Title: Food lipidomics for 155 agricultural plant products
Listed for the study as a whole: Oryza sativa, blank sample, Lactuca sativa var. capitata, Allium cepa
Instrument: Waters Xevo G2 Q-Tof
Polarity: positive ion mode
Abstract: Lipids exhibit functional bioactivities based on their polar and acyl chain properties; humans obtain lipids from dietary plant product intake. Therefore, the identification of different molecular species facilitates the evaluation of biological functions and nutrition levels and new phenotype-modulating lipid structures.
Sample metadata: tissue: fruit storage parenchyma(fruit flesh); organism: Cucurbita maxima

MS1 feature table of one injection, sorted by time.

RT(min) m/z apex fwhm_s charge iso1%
11.13 1063.872 3.0e2 2 - -
11.13 209.082 2.5e2 2 - -
11.13 1021.819 2.4e2 3 - -
11.14 1061.891 8.8e2 4 - -
11.15 129.102 4.8e2 5 - -
11.15 167.036 4.6e2 5 - -
11.15 152.072 4.2e2 3 - -
11.15 1047.878 3.1e2 2 - -
11.15 1049.840 2.7e2 2 - -
11.15 790.634 2.5e2 1 - -
11.15 575.505 2.3e2 3 - -
11.16 534.409 8.4e2 3 - -
11.16 1016.846 6.1e2 2 - -
11.16 733.596 6.6e2 4 1 63
11.16 129.106 3.5e2 4 - -
11.17 1062.905 4.1e2 4 - -
11.17 756.555 2.8e2 3 - -
11.17 712.514 4.4e2 1 - -
11.18 710.472 6.8e2 8 - -
11.18 712.478 5.3e2 3 1 46
11.18 790.646 3.8e2 1 - -
11.18 714.509 3.0e2 2 - -
11.18 217.104 2.4e2 3 - -
11.18 169.135 2.3e2 2 - -
11.18 534.426 2.7e2 3 - -
11.18 169.089 2.4e2 1 - -
11.18 758.579 3.8e2 1 - -
11.18 139.124 3.4e2 2 - -
11.18 574.493 2.9e2 3 - -
11.19 279.160 4.8e2 3 - -
11.19 392.294 3.6e2 2 - -
11.19 733.563 3.2e2 3 - -
11.19 691.513 2.8e2 3 - -
11.19 991.844 2.4e2 3 - -
11.19 167.033 5.7e2 3 - -
11.19 712.490 3.5e2 3 - -
11.20 149.030 3.0e2 2 - -
11.20 169.133 2.8e2 2 - -
11.20 149.021 4.0e2 2 - -
11.20 1022.825 2.5e2 2 - -
